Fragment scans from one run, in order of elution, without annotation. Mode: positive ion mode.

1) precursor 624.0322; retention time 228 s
vs, 50-100% | 622.028
m, 5-20% | 477.989 540.006
w, 0-5% | 125.992 269.938 289.942 331.952 349.964 351.960 373.965 393.970 413.976 415.973 416.952 455.989 457.984 475.993 541.009 558.016 559.023 624.032

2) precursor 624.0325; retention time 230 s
vs, 50-100% | 622.030
m, 5-20% | 477.987 540.006
w, 0-5% | 289.943 331.954 351.958 393.970 413.977 415.970 455.986 457.983 475.991 478.984 541.007 558.014 624.033

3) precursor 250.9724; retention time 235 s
vs, 50-100% | 115.960
s, 20-50% | 133.972
m, 5-20% | 59.090 97.994 113.963 116.005 116.963 116.978 117.891 117.960 131.976 132.976 134.973 135.081 143.036 146.988 150.986 151.981 156.982 161.978 165.033 172.858 174.904 178.860 180.918 185.129 185.895 185.933 189.884 192.950 202.928 208.878 225.834 230.889 231.823 231.847

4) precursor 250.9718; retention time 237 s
vs, 50-100% | 115.960
s, 20-50% | 133.970
m, 5-20% | 61.957 99.986 111.118 112.904 113.966 117.965 119.090 125.956 135.042 169.920 171.124 209.954 211.983 214.896 238.885
w, 0-5% | 97.992 112.140 114.963 119.951 134.973 141.968 152.009 160.917 167.928 170.955 172.864 175.919 180.838 184.928 190.927 196.086 208.945 210.008 210.908

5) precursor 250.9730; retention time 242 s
vs, 50-100% | 115.960 133.969
m, 5-20% | 71.083 97.994 98.984 99.986 112.901 113.968 115.023 116.960 118.925 122.030 131.975 132.985 148.961 150.981 151.980 168.006 168.927 169.873 174.899 180.891 182.003 183.039 185.924 188.971 199.115 201.868 203.847 203.937 206.887 206.912 208.017 220.882 229.995 245.963

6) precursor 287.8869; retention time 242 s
vs, 50-100% | 190.873 208.883
s, 20-50% | 128.868 146.907 172.860 180.886 226.893
m, 5-20% | 74.102 113.963 131.972 133.966 141.859 152.946 153.020 156.867 156.975 161.865 170.864 170.961 171.871 174.901 178.875 179.877 181.028 192.907 200.866 202.006 218.866 218.948 231.865 234.893 235.912 236.876 242.166 247.853 248.895

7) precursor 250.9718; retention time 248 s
vs, 50-100% | 115.960
s, 20-50% | 133.971
m, 5-20% | 72.075 97.991 99.986 105.073 113.963 117.966 118.922 131.978 132.948 135.974 151.980 152.945 161.917 182.102 184.933 190.874 199.932 211.919 212.893 217.934 218.880 228.019
w, 0-5% | 98.984 115.991 116.960 123.002 130.069 146.988 150.984 155.979 169.012 170.959 198.972 203.936

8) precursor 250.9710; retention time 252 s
vs, 50-100% | 115.960
s, 20-50% | 133.971
m, 5-20% | 99.985 104.108 113.963 115.981 116.960 117.959 134.973 149.024 158.974 160.884 168.925 185.013 203.878 229.997
w, 0-5% | 124.072 131.976 132.955 136.009 147.997 150.969 152.058 156.894 162.907 163.924 166.946 170.958 177.016 177.859 185.874 199.062 211.981 213.895 215.882 224.932

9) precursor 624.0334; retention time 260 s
vs, 50-100% | 622.029
m, 5-20% | 477.989 540.005 558.016
w, 0-5% | 331.952 351.959 393.970 413.975 415.971 455.987 457.984 475.992 541.006 624.031

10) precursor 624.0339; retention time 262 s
vs, 50-100% | 622.029
m, 5-20% | 477.988 540.005 558.017
w, 0-5% | 269.938 287.944 289.942 311.948 329.958 331.955 351.961 393.970 413.975 415.972 455.986 457.981 475.992 478.989 541.008 624.032

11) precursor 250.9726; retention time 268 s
vs, 50-100% | 115.961
s, 20-50% | 133.970
m, 5-20% | 71.910 97.991 98.941 98.986 106.070 113.966 117.958 117.999 118.992 120.064 134.014 134.973 136.966 150.940 152.939 162.879 165.863 168.924 169.058 172.931 183.077 185.925 188.962 193.011 196.886 198.885 198.963 203.936 205.003 205.795 217.075 242.890 243.888 249.163

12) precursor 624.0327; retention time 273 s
vs, 50-100% | 622.029
m, 5-20% | 477.988 540.005
w, 0-5% | 289.944 290.931 331.955 351.959 393.969 413.975 415.971 455.985 457.983 475.991 478.982 541.008 558.016 624.033

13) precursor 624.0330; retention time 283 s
vs, 50-100% | 622.029
m, 5-20% | 477.989 540.006
w, 0-5% | 289.944 331.954 351.960 353.954 393.969 395.965 413.976 415.972 455.987 475.992 541.007 558.016 624.032

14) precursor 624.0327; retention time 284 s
vs, 50-100% | 622.029
m, 5-20% | 477.989 540.006
w, 0-5% | 289.943 331.951 351.957 393.970 413.974 415.970 455.986 475.992 541.006 558.014 624.034

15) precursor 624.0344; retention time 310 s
vs, 50-100% | 622.029
m, 5-20% | 477.988 540.006 558.018
w, 0-5% | 289.944 291.940 331.954 351.961 393.970 413.976 415.971 455.987 457.979 475.993 541.009 559.022 624.030

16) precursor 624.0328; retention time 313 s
vs, 50-100% | 622.029
m, 5-20% | 477.988 540.006
w, 0-5% | 125.991 287.948 331.952 351.959 393.970 413.975 415.972 455.984 475.992 478.992 541.005 558.015 624.032

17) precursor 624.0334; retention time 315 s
vs, 50-100% | 622.030
m, 5-20% | 477.988 540.004
w, 0-5% | 247.933 269.936 289.944 309.948 331.952 351.960 373.964 393.970 413.974 415.971 455.986 457.983 475.991 541.007 558.015 624.031

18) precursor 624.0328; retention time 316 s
vs, 50-100% | 622.029
m, 5-20% | 477.988 540.005
w, 0-5% | 125.991 287.946 289.939 329.954 331.953 351.961 393.970 395.964 413.975 415.972 455.985 457.983 475.994 541.006 558.015 559.020 624.034

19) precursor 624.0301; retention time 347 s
vs, 50-100% | 622.029
m, 5-20% | 477.988 540.004
w, 0-5% | 289.944 331.951 351.962 353.957 373.963 393.969 395.966 413.977 415.973 455.987 475.993 541.009 558.014 624.032

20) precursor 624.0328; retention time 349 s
vs, 50-100% | 622.030
m, 5-20% | 477.988 540.005 558.015
w, 0-5% | 125.993 204.973 248.980 267.941 287.946 289.943 290.925 291.939 311.947 331.955 333.947 351.958 353.954 393.970 413.975 415.972 455.986 457.983 475.993 494.000 541.006 624.033

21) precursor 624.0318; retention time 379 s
vs, 50-100% | 622.029
m, 5-20% | 393.967 455.986 477.988 540.006 558.014
w, 0-5% | 291.937 309.953 331.955 332.940 333.951 351.956 353.955 371.971 411.978 413.975 457.981 475.993 540.096 541.008 624.033

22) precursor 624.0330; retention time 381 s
vs, 50-100% | 622.029
m, 5-20% | 477.988 540.006
w, 0-5% | 125.991 204.975 246.924 247.934 269.939 274.933 289.942 309.947 331.956 351.960 352.939 353.955 393.969 413.976 414.967 415.973 455.989 457.980 475.992 541.007 558.016 624.030

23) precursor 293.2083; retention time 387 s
vs, 50-100% | 115.963
s, 20-50% | 117.960 229.958
m, 5-20% | 91.052 95.053 97.988 98.961 98.976 100.970 108.081 122.956 126.971 130.975 133.978 135.968 137.136 149.032 154.149 156.942 161.093 162.134 176.114 185.874 190.101 191.138 192.909 193.125 213.868 214.171 220.997 221.133 231.952 245.185 247.199 253.116 273.103

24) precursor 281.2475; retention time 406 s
vs, 50-100% | 149.024
m, 5-20% | 95.088 105.069 109.103 111.080 121.031 121.100 124.988 135.099 135.123 142.080 149.133 150.026 151.118 156.865 157.101 168.990 170.989 183.120 185.097 185.175 185.866 187.082 189.878 195.116 196.086 200.866 207.883 209.133 210.138 214.980 220.982 223.107 225.132 238.262 259.903

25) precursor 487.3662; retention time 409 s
vs, 50-100% | 487.362
m, 5-20% | 87.923 97.066 102.095 107.088 122.963 133.933 144.975 147.079 153.008 165.163 172.986 177.091 184.068 189.170 209.113 219.860 224.083 242.082 243.197 247.209 265.937 305.160 327.219 327.795 327.949 351.243 359.246 362.160 385.080 400.259 408.136 443.122 485.214 485.278 485.399

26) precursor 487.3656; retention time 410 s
vs, 50-100% | 487.360
s, 20-50% | 305.163
m, 5-20% | 122.959 129.990 140.068 163.110 167.012 179.137 197.045 202.060 203.019 203.790 213.015 214.075 249.047 254.941 257.145 259.170 259.939 262.052 264.244 286.959 306.173 331.009 341.183 350.294 371.246 389.100 399.230 401.179 403.212 404.090 442.231 484.315 484.392 485.263

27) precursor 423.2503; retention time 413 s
vs, 50-100% | 173.010 174.990 185.009
s, 20-50% | 123.117 131.001 142.998 145.013 153.002 153.018 156.979 158.995 167.011 167.036 170.996 176.985 181.052 184.983 187.025 189.008 191.004 191.016 195.070 199.000 199.025 213.039 237.115 341.196 359.207 379.207 395.227
m, 5-20% | 140.002 171.024 177.006 193.051 269.102 377.219

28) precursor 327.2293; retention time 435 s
vs, 50-100% | 327.228
s, 20-50% | 98.964 115.963 118.968 192.877 210.881 212.883 215.885 220.868 228.896 230.867 233.900 238.879 240.879 243.885 245.881 263.889
m, 5-20% | 136.079 143.984 170.898 203.888 204.855 209.260 217.886 218.865 221.872 222.864 235.894 241.158 246.879 254.050 256.889 261.890 277.026 279.910 325.208

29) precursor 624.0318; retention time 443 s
vs, 50-100% | 622.029
m, 5-20% | 477.987 540.007 558.017
w, 0-5% | 125.991 186.964 269.936 287.945 289.941 290.926 291.937 309.951 311.951 329.959 331.954 352.946 353.958 393.974 394.976 395.965 411.984 413.976 415.973 455.990 475.991 541.009 541.999 624.031

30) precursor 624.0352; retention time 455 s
vs, 50-100% | 622.029
m, 5-20% | 477.991 540.005 558.016
w, 0-5% | 246.920 289.943 290.926 331.955 333.949 351.956 373.960 393.968 411.978 413.972 415.971 455.990 457.983 475.993 478.992 541.006 602.026 624.031

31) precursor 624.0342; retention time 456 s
vs, 50-100% | 622.030
m, 5-20% | 477.987 540.005
w, 0-5% | 125.992 267.944 287.946 289.941 290.004 290.924 331.955 333.955 351.961 371.968 373.962 391.975 393.971 395.967 413.980 415.973 455.987 457.984 475.996 541.007 558.016 624.032

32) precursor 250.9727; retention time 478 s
vs, 50-100% | 115.960
m, 5-20% | 113.963 117.962 133.971 189.876
w, 0-5% | 81.078 107.096 114.964 116.004 121.098 124.970 127.889 131.972 132.902 132.971 140.916 151.980 155.058 156.897 162.013 167.913 171.976 174.897 178.924 180.883 186.929 187.022 191.985 203.915 204.946 208.881 214.931 222.005 224.054 229.993 248.899

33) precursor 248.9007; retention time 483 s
vs, 50-100% | 115.960
s, 20-50% | 113.964 133.971
m, 5-20% | 74.890 100.994 107.061 114.966 122.076 124.088 132.967 140.992 142.996 144.918 148.091 149.909 152.966 154.082 156.891 163.080 164.956 165.118 167.918 168.955 170.987 175.113 175.916 181.001 186.899 188.902 191.069 191.883 192.129 192.912 208.880 223.257 245.104

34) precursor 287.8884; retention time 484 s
vs, 50-100% | 190.871 208.882
s, 20-50% | 156.868 162.877 172.862 180.887 226.894
m, 5-20% | 82.943 128.872 134.964 141.002 145.896 156.892 170.914 172.892 174.899 177.872 179.878 181.895 189.849 192.915 196.888 200.871 201.052 201.872 202.900 207.908 218.869 219.862 225.845 225.892 226.931 228.872 236.881 254.892 275.968

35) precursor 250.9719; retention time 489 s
vs, 50-100% | 115.961 133.971
m, 5-20% | 62.968 96.932 97.990 99.008 111.963 113.965 114.963 115.990 116.964 117.960 117.999 128.898 131.977 135.968 154.907 159.983 166.920 167.916 172.902 174.906 176.106 184.008 188.968 190.926 194.946 203.881 208.947 211.896 211.980 221.091 225.857 240.862 243.888 245.857

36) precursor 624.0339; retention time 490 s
vs, 50-100% | 622.029
m, 5-20% | 477.988 540.005 558.015
w, 0-5% | 269.936 289.944 329.960 331.952 351.959 393.970 413.976 415.971 455.986 457.985 475.993 478.989 541.006 559.019 624.033

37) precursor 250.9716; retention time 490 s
vs, 50-100% | 115.960
s, 20-50% | 133.971
m, 5-20% | 73.928 83.086 97.992 98.984 101.891 113.964 116.003 116.963 117.962 131.976 142.960 144.022 151.981 155.973 157.963 160.977 162.872 163.992 167.917 174.902 177.907 178.892 180.955 185.931 189.033 193.910 198.928 207.873 209.974 213.871 218.876 219.872 222.008 244.874

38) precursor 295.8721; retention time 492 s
vs, 50-100% | 115.965
s, 20-50% | 117.959 119.956 131.930 140.997 156.888 159.008
m, 5-20% | 45.973 77.108 97.970 98.998 112.882 113.965 116.004 118.919 122.978 130.955 132.962 132.990 133.982 137.966 138.918 140.914 151.999 154.895 181.935 192.846 198.879 200.869 232.927 234.899 238.870 241.075 250.986 256.874 272.866

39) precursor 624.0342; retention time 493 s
vs, 50-100% | 622.029
m, 5-20% | 477.989 540.006 558.015
w, 0-5% | 125.992 269.935 289.941 290.926 291.939 329.956 331.954 349.968 351.960 393.969 413.976 415.971 455.986 457.986 475.994 478.982 541.005 624.032

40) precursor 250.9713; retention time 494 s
vs, 50-100% | 115.960
s, 20-50% | 133.971
m, 5-20% | 95.937 102.949 113.963 114.961 116.962 117.962 117.999 127.864 128.893 133.990 134.968 136.975 144.889 145.016 152.920 153.023 160.927 167.920 168.918 170.954 180.996 191.881 193.017 198.854 198.874 203.935 205.032 208.956
w, 0-5% | 54.997 131.971 142.953 170.919 171.898 248.902

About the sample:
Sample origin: Homo sapiens
MS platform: maXis
Study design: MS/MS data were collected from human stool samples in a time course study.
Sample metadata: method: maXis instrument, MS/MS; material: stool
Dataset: Human Stool Study from Human Stool
